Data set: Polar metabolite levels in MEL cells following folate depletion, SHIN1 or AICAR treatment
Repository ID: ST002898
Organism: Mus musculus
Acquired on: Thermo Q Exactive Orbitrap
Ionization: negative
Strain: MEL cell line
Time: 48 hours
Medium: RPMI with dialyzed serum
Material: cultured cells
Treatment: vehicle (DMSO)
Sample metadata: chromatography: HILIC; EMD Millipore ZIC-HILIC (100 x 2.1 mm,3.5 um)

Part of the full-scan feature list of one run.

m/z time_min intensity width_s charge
418.762 18.37 7.1e4 16 -
293.831 18.37 6.8e4 16 -
174.924 18.37 6.7e4 22 -
294.825 18.39 6.7e5 17 -
240.857 18.39 1.7e5 19 -
177.931 18.39 1.6e5 20 -
398.817 18.39 1.1e5 16 -
520.754 18.39 9.2e4 14 -
296.823 18.39 8.4e4 17 -
718.607 18.39 8.0e4 13 -
696.626 18.39 7.3e4 13 -
500.707 18.39 6.8e4 14 -
254.871 18.42 3.0e5 15 -
596.667 18.42 2.1e5 16 1
552.676 18.42 1.4e5 13 -
460.753 18.42 1.2e5 14 -
210.882 18.42 1.0e5 13 -
558.712 18.42 9.1e4 10 -
636.623 18.42 8.6e4 15 -
554.676 18.42 7.3e4 15 -
436.773 18.44 5.0e5 16 -
172.926 18.44 4.5e5 22 -
430.739 18.44 4.3e5 15 1
298.861 18.44 3.8e5 17 -
512.685 18.44 3.0e5 16 -
218.914 18.44 1.5e5 20 -
634.624 18.44 1.4e5 16 -
536.728 18.44 1.2e5 13 -
476.727 18.44 1.2e5 15 -
392.784 18.44 8.9e4 13 -
314.850 18.44 8.2e4 18 -
260.905 18.47 3.5e5 20 -
474.729 18.47 2.3e5 16 -
438.771 18.47 1.8e5 16 -
514.683 18.47 1.6e5 13 -
156.939 18.47 1.1e5 31 -
232.905 18.47 9.5e4 18 -
300.859 18.47 8.8e4 16 -
612.643 18.47 8.5e4 15 -
116.965 18.47 8.2e4 22 -
254.862 18.47 8.1e4 19 -
154.998 18.47 7.0e4 31 -
734.581 18.47 6.7e4 10 -
340.813 18.47 6.5e4 13 -
116.955 18.49 1.1e5 21 -
224.165 18.49 8.0e4 32 -
116.956 18.54 8.3e4 9 -
172.917 18.59 1.1e5 34 -
117.954 18.59 9.4e4 35 -
94.993 18.66 4.5e5 31 -
105.019 18.71 3.5e5 57 -
173.009 18.71 3.2e5 59 -
75.009 18.71 1.8e5 8 -
84.009 18.71 1.5e5 34 -
96.977 18.71 1.0e5 16 -
94.993 18.74 4.9e5 7 -
144.975 18.81 1.8e5 6 -
448.789 18.84 8.0e4 16 -
366.844 18.89 1.0e5 19 -
244.905 18.91 2.1e5 39 -
120.972 18.91 2.1e5 24 -
144.975 18.91 1.7e5 34 -
94.993 18.94 5.6e5 18 -
75.009 18.94 1.7e5 12 -
310.877 18.94 1.1e5 39 -
432.815 18.96 6.7e4 21 -
350.870 18.99 8.3e4 34 -
146.966 19.04 3.3e5 64 -
75.009 19.06 1.6e5 10 -
96.977 19.24 9.1e4 21 -
116.959 19.26 3.0e5 16 -
90.971 19.26 1.3e5 55 -
75.009 19.31 1.7e5 10 -
84.009 19.31 1.2e5 12 -
90.971 19.41 1.2e5 16 -
116.928 19.44 2.0e5 57 -
96.977 19.44 8.7e4 10 -
94.993 19.54 6.4e5 28 -
95.980 19.54 1.4e5 46 -
128.035 19.56 1.4e5 97 -
96.977 19.56 9.2e4 19 -
334.896 19.56 7.5e4 58 -
94.993 19.64 6.0e5 9 -
75.009 19.66 1.7e5 25 -
99.009 19.81 1.4e5 6 -
120.972 19.84 2.1e5 15 -
96.977 19.89 8.8e4 7 -
129.019 19.89 6.8e4 146 -
120.972 19.99 2.1e5 9 -
96.977 19.99 8.6e4 6 -
94.993 20.01 6.5e5 18 -
105.019 20.06 3.2e5 9 -
94.993 20.14 7.0e5 12 -
95.980 20.14 1.4e5 63 -
99.009 20.24 1.5e5 49 -
105.019 20.34 2.6e5 12 -
120.972 20.49 2.3e5 11 -
105.019 20.51 3.2e5 18 -
90.971 20.54 1.4e5 61 -
96.977 20.54 9.8e4 35 -
116.928 20.69 3.0e5 59 -
99.009 20.79 1.3e5 11 -
128.035 20.79 1.2e5 15 -
116.928 20.84 2.4e5 9 -
96.977 20.86 8.3e4 14 -
